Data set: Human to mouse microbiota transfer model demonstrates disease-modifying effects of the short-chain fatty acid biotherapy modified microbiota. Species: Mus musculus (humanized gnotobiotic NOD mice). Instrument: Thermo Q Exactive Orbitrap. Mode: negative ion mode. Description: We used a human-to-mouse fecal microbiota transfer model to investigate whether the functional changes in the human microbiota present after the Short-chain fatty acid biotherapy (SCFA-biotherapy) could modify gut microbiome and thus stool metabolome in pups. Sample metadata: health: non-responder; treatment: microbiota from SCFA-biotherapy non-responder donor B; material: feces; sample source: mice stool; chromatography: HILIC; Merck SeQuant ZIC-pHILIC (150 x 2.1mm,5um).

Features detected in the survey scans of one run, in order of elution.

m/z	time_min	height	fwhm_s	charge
226.0910	8.19	1.2e6	25	-
166.0538	8.19	1.0e6	15	-
728.1513	8.19	1.0e6	15	1
311.1041	8.19	9.8e5	22	-
218.0128	8.19	6.2e5	13	-
315.1220	8.19	4.2e5	7	-
226.1084	8.19	3.3e5	14	-
169.0618	8.20	1.1e6	11	-
363.5724	8.20	1.0e6	15	-
439.1713	8.20	9.3e5	40	-
162.0558	8.20	9.0e5	10	-
321.1449	8.20	6.3e5	22	-
254.1144	8.22	6.7e5	33	-
162.0230	8.22	5.6e5	30	-
232.0471	8.22	5.1e5	14	-
247.0718	8.22	3.7e5	14	-
317.0334	8.22	3.4e5	14	-
426.1413	8.22	3.2e5	6	-
359.0971	8.23	2.0e6	25	-
109.0293	8.23	5.6e5	24	-
161.0587	8.23	5.5e5	6	-
152.0716	8.23	5.1e5	18	-
205.0174	8.23	3.8e5	12	-
115.0399	8.25	2.9e6	29	-
258.1453	8.25	2.4e6	56	-
214.0719	8.25	2.4e6	37	-
201.0879	8.25	9.3e5	24	-
381.1916	8.25	8.6e5	28	-
405.2021	8.25	8.1e5	14	-
237.0989	8.25	8.0e5	18	-
139.0035	8.25	7.8e5	39	-
260.9590	8.25	5.9e5	12	-
267.0180	8.25	5.6e5	22	-
331.0829	8.25	5.3e5	18	-
168.0301	8.25	5.3e5	26	-
197.0649	8.25	3.9e5	15	-
356.1347	8.25	3.7e5	17	-
376.0704	8.25	3.7e5	37	-
262.1298	8.25	3.6e5	10	-
257.1502	8.25	3.2e5	6	-
333.1343	8.26	2.2e6	16	-
278.1148	8.26	9.9e5	26	-
370.1138	8.26	5.8e5	53	-
211.0280	8.28	2.4e6	13	-
222.1247	8.28	8.6e5	20	-
300.0722	8.28	6.2e5	27	-
163.0069	8.28	4.2e5	9	-
325.1406	8.28	3.6e5	5	-
430.1831	8.28	3.3e5	5	-
414.1129	8.28	3.3e5	14	-
145.0141	8.29	2.8e6	13	-
161.0314	8.29	8.6e5	17	-
134.0471	8.29	8.2e5	15	-
379.1760	8.29	7.3e5	29	-
197.0566	8.29	5.0e5	23	-
399.0823	8.29	4.4e5	11	-
251.1129	8.29	4.3e5	12	-
480.2172	8.29	4.2e5	17	-
337.0927	8.29	4.1e5	24	-
318.1192	8.29	3.5e5	5	-
258.9612	8.31	5.8e5	11	-
276.1453	8.31	5.2e5	33	-
170.0458	8.31	4.5e5	13	-
358.1212	8.32	5.5e5	10	-
161.0638	8.32	4.5e5	14	-
317.1352	8.32	4.2e5	26	-
185.6032	8.32	3.7e5	6	-
186.0411	8.32	3.6e5	13	-
297.1096	8.32	3.5e5	24	-
135.0451	8.32	3.4e5	14	-
226.0179	8.34	1.1e6	13	-
334.1388	8.34	5.9e5	27	-
308.0997	8.34	3.9e5	15	-
350.1831	8.34	3.7e5	7	-
152.0352	8.34	3.6e5	15	-
220.0642	8.35	1.2e6	36	-
126.0672	8.35	5.6e5	12	-
182.0281	8.35	4.0e5	12	-
357.1185	8.37	3.0e6	15	-
202.0718	8.37	2.1e6	49	-
276.1098	8.37	7.5e5	24	-
227.0228	8.37	5.5e5	13	-
372.2136	8.37	5.1e5	17	-
127.0035	8.37	3.9e5	12	-
209.1183	8.37	3.7e5	18	-
430.1819	8.37	3.4e5	7	-
503.2500	8.38	6.2e5	34	-
329.1351	8.38	4.4e5	23	-
215.1036	8.38	3.4e5	17	-
185.0818	8.38	3.2e5	10	-
141.0193	8.40	1.0e6	17	-
371.0617	8.40	8.9e5	20	-
191.0924	8.40	4.2e5	15	-
305.1605	8.40	4.1e5	15	-
280.1189	8.40	3.4e5	19	-
278.0681	8.40	3.2e5	13	-
349.0230	8.41	7.0e5	15	-
274.1292	8.41	3.9e5	34	-
579.1346	8.43	1.6e6	23	1
281.1263	8.43	8.5e5	56	-
178.0409	8.43	5.0e5	12	-
315.1078	8.43	3.6e5	9	-
377.1347	8.43	3.6e5	7	-
386.1438	8.43	3.3e5	13	-
399.1006	8.44	2.6e6	14	-
331.1507	8.44	6.9e5	63	-
222.9917	8.44	5.3e5	16	-
194.0682	8.44	3.8e5	7	-
85.0293	8.44	3.5e5	16	-
470.1654	8.44	3.2e5	7	-
315.1676	8.46	8.4e5	32	-
436.1825	8.46	4.4e5	16	-
211.0811	8.46	4.1e5	15	-
282.0617	8.46	3.6e5	18	-
345.1175	8.46	3.2e5	10	-
289.0642	8.47	2.5e6	23	-
463.0880	8.47	4.0e5	13	-
169.0142	8.47	3.6e5	12	-
254.0665	8.49	2.0e6	52	-
183.0297	8.49	1.5e6	24	-
190.0729	8.49	1.2e6	18	-
359.1155	8.49	6.2e5	20	-
103.0399	8.49	5.1e5	26	-
349.0913	8.49	4.6e5	28	-
618.3097	8.49	4.4e5	12	-
321.0284	8.49	3.7e5	24	-
399.2717	8.49	3.2e5	4	-
111.0450	8.49	3.1e5	24	-
216.0510	8.50	1.8e6	16	-
236.0928	8.50	1.5e6	39	-
155.0713	8.50	9.3e5	35	-
136.9913	8.50	6.8e5	12	-
197.0124	8.50	4.6e5	12	-
327.1082	8.50	4.2e5	22	-
223.0723	8.50	4.1e5	36	-
400.1021	8.50	3.7e5	11	-
178.0509	8.52	6.2e5	24	-
314.1371	8.52	5.8e5	31	-
349.1614	8.52	4.9e5	62	-
191.0826	8.52	4.6e5	13	-
399.0605	8.53	6.7e5	14	-
318.1185	8.53	4.1e5	33	-
273.0077	8.53	3.4e5	6	-
212.0929	8.55	1.4e6	22	-
204.0337	8.55	1.3e6	22	-
133.0582	8.55	1.1e6	44	-
232.0831	8.55	1.0e6	20	-
272.0604	8.55	4.6e5	18	-
288.0558	8.55	4.6e5	25	-
389.1083	8.55	3.7e5	17	-
244.1299	8.56	2.6e6	47	-
114.0559	8.56	2.5e6	15	-
356.0925	8.56	7.3e5	16	-
129.0556	8.56	6.0e5	26	-
287.1254	8.56	4.6e5	26	-
303.1086	8.56	4.0e5	23	-
305.1605	8.56	3.6e5	16	-
227.1035	8.56	3.3e5	6	-
380.1345	8.56	3.2e5	15	-
206.9967	8.58	1.9e6	13	-
248.0783	8.58	6.7e5	17	-
220.0730	8.58	4.2e5	30	-
238.0635	8.58	3.6e5	10	-
217.0826	8.58	3.3e5	8	-
211.0082	8.58	3.2e5	15	-
249.0879	8.59	1.3e6	20	-
173.0531	8.59	1.1e6	17	-
158.0458	8.59	6.0e5	38	-
563.1507	8.59	5.5e5	15	-
111.0086	8.59	4.9e5	21	-
252.0600	8.59	4.4e5	15	-
306.1459	8.59	3.3e5	9	-
259.1491	8.59	3.2e5	23	-
221.0125	8.61	9.3e5	14	-
293.0667	8.61	3.8e5	25	-
299.1244	8.62	1.0e6	34	-
132.0665	8.62	9.8e5	15	-
333.1087	8.62	6.8e5	15	-
262.0940	8.62	3.7e5	5	-
171.0775	8.62	3.4e5	20	-
410.1093	8.62	3.3e5	8	-
219.0065	8.64	5.2e5	10	-
212.1038	8.64	3.8e5	19	-
239.0670	8.64	3.7e5	12	-
279.0902	8.64	3.2e5	5	-
248.1037	8.65	1.6e6	19	-
134.0660	8.65	7.1e5	40	-
375.1302	8.65	7.0e5	21	-
325.1404	8.65	3.9e5	11	-
309.1460	8.65	3.4e5	29	-
202.1083	8.67	3.2e6	32	1
165.0417	8.67	2.7e6	15	-
156.0665	8.67	2.4e6	25	-
139.0399	8.67	2.0e6	17	-
401.1084	8.67	1.7e6	22	1
163.0399	8.67	1.2e6	15	-
261.0616	8.67	1.2e6	44	-
125.8997	8.67	7.9e5	142	-
262.1191	8.67	6.7e5	24	-
140.0352	8.67	5.9e5	15	-
198.0406	8.67	5.9e5	35	-
112.0402	8.67	5.2e5	35	-
290.0678	8.67	5.0e5	51	-
308.1259	8.67	4.9e5	21	-
156.0301	8.67	4.8e5	20	-
513.3283	8.67	4.4e5	135	-
367.1250	8.67	4.4e5	20	-
350.1459	8.67	3.8e5	19	-
282.0585	8.67	3.7e5	9	-
291.0719	8.67	3.5e5	24	-
269.1395	8.68	2.4e6	15	1
403.1721	8.68	9.9e5	60	-
272.1138	8.68	8.2e5	27	-
221.0932	8.68	8.0e5	24	-
306.1199	8.68	7.9e5	33	-
345.1777	8.68	7.3e5	33	-
231.0983	8.68	3.9e5	41	-
238.0358	8.68	3.8e5	12	-
345.1181	8.68	3.6e5	5	-
238.0829	8.70	1.5e6	25	-
317.1141	8.70	9.4e5	29	-
278.0679	8.70	4.0e5	19	-
363.1224	8.70	3.4e5	6	-
218.0668	8.71	2.3e6	13	-
298.0929	8.71	1.2e6	17	-
166.9820	8.71	7.8e5	13	-
219.0874	8.71	6.3e5	18	-
162.0770	8.71	6.0e5	15	-
337.1403	8.71	4.7e5	35	-
413.1576	8.71	4.5e5	30	-
359.1468	8.71	3.8e5	20	-
219.1065	8.73	6.1e5	40	-
365.0885	8.73	4.2e5	28	-
250.0385	8.73	3.7e5	17	-
209.1182	8.73	3.6e5	14	-
191.0018	8.75	1.9e6	14	-
182.0821	8.75	1.8e6	15	-
985.9694	8.75	5.4e5	17	-
371.2661	8.75	5.2e5	21	-
240.0990	8.75	3.6e5	22	-
227.0229	8.75	3.5e5	21	-
249.0616	8.76	5.1e5	24	-
161.0589	8.76	4.7e5	7	-
351.0389	8.76	4.4e5	14	-
396.1018	8.76	3.5e5	9	-
199.0715	8.76	3.3e5	12	-
213.0768	8.78	2.0e6	38	-
341.1481	8.78	9.0e5	23	-
215.0670	8.78	7.6e5	30	-
185.0567	8.78	7.2e5	23	-
299.1501	8.78	4.8e5	28	-
218.0128	8.78	4.4e5	11	-
291.1087	8.78	3.4e5	8	-
296.0772	8.78	3.4e5	15	-
253.2172	8.78	3.4e5	18	-
431.1188	8.79	2.9e6	21	1
234.0770	8.79	6.4e5	21	-
307.1032	8.79	4.6e5	32	-
161.0818	8.79	3.9e5	18	-
211.0811	8.79	3.8e5	8	-
257.0781	8.79	3.6e5	12	-
358.1504	8.79	3.5e5	29	-
137.0242	8.79	3.4e5	11	-
160.0402	8.81	5.3e5	15	-
435.1771	8.81	4.6e5	27	-
328.0708	8.81	3.5e5	6	-
383.1270	8.81	3.3e5	10	-
443.1770	8.81	3.2e5	13	-
331.1027	8.82	3.1e6	27	1
201.0404	8.82	3.0e6	56	-
174.0771	8.82	1.9e6	60	-
175.0247	8.82	1.7e6	17	-
162.0559	8.82	1.3e6	13	-
372.1885	8.82	5.2e5	21	-
170.0822	8.82	4.9e5	34	-
368.0987	8.82	4.7e5	30	-
153.0391	8.82	4.5e5	12	-
335.1362	8.82	4.2e5	22	-
359.1708	8.84	1.6e6	16	-
181.0176	8.84	9.9e5	15	-
179.0825	8.84	5.9e5	33	-
985.4656	8.84	4.8e5	18	-
197.0560	8.84	4.1e5	8	-
320.0793	8.84	3.3e5	7	-
168.0665	8.85	2.8e6	19	-
202.0290	8.85	1.1e6	15	-
160.0073	8.85	8.9e5	15	-
161.0589	8.85	5.9e5	8	-
217.0827	8.85	5.0e5	16	-
182.9967	8.85	4.3e5	12	-
347.1455	8.87	1.8e6	67	-
108.0453	8.87	1.4e6	21	-
261.1345	8.87	3.7e5	5	-
161.0670	8.87	3.5e5	8	-
376.1527	8.87	3.4e5	13	-
411.1416	8.87	3.4e5	18	-
230.0664	8.88	8.2e5	23	-
273.1335	8.88	4.9e5	27	-
381.1667	8.88	4.0e5	7	-
99.0450	8.90	1.2e6	25	-
121.0657	8.90	7.3e5	16	-
119.0501	8.90	7.3e5	14	-
205.0174	8.90	6.1e5	15	-
547.2727	8.90	6.1e5	17	-
236.0790	8.90	4.6e5	17	-
203.0926	8.90	4.2e5	64	-
283.0472	8.90	3.8e5	33	-
518.1816	8.90	3.4e5	6	-
255.0983	8.91	1.9e6	16	-
117.0556	8.91	1.1e6	25	-
85.0293	8.91	4.7e5	35	-
183.0660	8.93	3.0e6	17	-
113.0243	8.93	2.7e6	20	-
157.0141	8.93	2.2e6	16	-
219.0509	8.93	1.1e6	35	-
224.9710	8.93	6.9e5	18	-
213.1243	8.93	4.4e5	25	-
142.0508	8.94	1.2e6	79	-
281.0664	8.94	1.1e6	17	-
193.0174	8.94	9.8e5	14	-
207.1024	8.94	8.5e5	49	-
358.1139	8.94	8.4e5	16	-
346.1140	8.94	7.6e5	17	-
355.1499	8.94	6.8e5	15	-
222.0694	8.94	6.5e5	15	-
222.0438	8.94	4.9e5	21	-
348.0945	8.94	4.6e5	14	-
207.0662	8.94	4.4e5	34	-
367.1029	8.94	4.2e5	15	-
329.1148	8.94	4.1e5	17	-
161.0272	8.94	3.8e5	12	-
233.0665	8.96	3.0e6	60	-
298.1057	8.96	1.1e6	16	-
315.1206	8.96	8.8e5	41	-
350.1099	8.96	5.8e5	15	-
413.1595	8.96	4.0e5	7	-
207.0771	8.96	3.3e5	9	-
437.1569	8.96	3.3e5	15	-
386.2043	8.96	3.3e5	21	-
177.0146	8.97	1.2e6	6	-
266.0666	8.97	7.8e5	52	-
141.0556	8.97	7.0e5	45	-
144.0300	8.97	6.2e5	15	-
264.0183	8.97	5.3e5	13	-
430.1825	8.97	4.8e5	42	-
449.1075	8.97	4.2e5	11	-
97.0292	8.97	3.2e5	13	-
109.0293	8.99	1.1e6	14	-
145.0657	8.99	1.0e6	15	-
325.1402	8.99	4.9e5	78	-
238.1084	8.99	3.9e5	34	-
324.1392	8.99	3.7e5	13	-
677.4956	8.99	3.5e5	17	-
197.0823	8.99	3.1e5	5	-
225.0306	9.00	1.2e6	11	-
242.0126	9.00	4.8e5	7	-
677.3434	9.00	4.6e5	5	-
391.1230	9.00	3.8e5	19	-
517.3168	9.00	3.3e5	13	-
177.0658	9.02	2.0e6	17	-
398.1446	9.02	5.2e5	62	-
268.1276	9.02	5.0e5	54	-
232.0283	9.02	4.7e5	65	-
290.1133	9.02	4.5e5	12	-
140.0353	9.02	4.2e5	9	-
304.1513	9.02	4.2e5	14	-
169.0692	9.02	3.8e5	16	-
232.1186	9.03	8.8e5	34	-
225.0436	9.03	6.1e5	15	-
153.0668	9.03	5.9e5	40	-
415.1718	9.03	5.6e5	29	-
258.1554	9.03	4.4e5	8	-
455.7304	9.03	4.1e5	15	-
434.1763	9.03	4.0e5	16	-
254.1146	9.03	3.8e5	13	-
147.0662	9.05	2.7e6	52	-
159.0297	9.05	2.2e6	22	-
143.0712	9.05	1.9e6	17	-
87.0449	9.05	1.7e6	18	-
355.0868	9.05	1.3e6	11	-
330.6156	9.05	1.2e6	17	-
198.0229	9.05	5.3e5	15	-
217.0353	9.05	4.5e5	16	-
351.1554	9.05	4.3e5	40	-
580.1371	9.05	3.2e5	5	-
177.0563	9.06	3.0e6	15	-
177.0274	9.06	2.5e6	14	-
173.0818	9.06	2.4e6	40	1
382.1619	9.06	1.5e6	26	-
267.1096	9.06	1.2e6	14	-
177.0752	9.06	7.8e5	11	-
314.1233	9.06	7.5e5	43	-
660.3197	9.06	7.2e5	17	-
150.0420	9.06	4.9e5	15	-
557.1652	9.06	4.9e5	27	-
207.0871	9.06	4.7e5	26	-
465.1512	9.06	4.7e5	34	-
223.1338	9.06	4.4e5	35	-
133.0141	9.06	4.0e5	7	-
129.0192	9.08	9.2e5	22	-
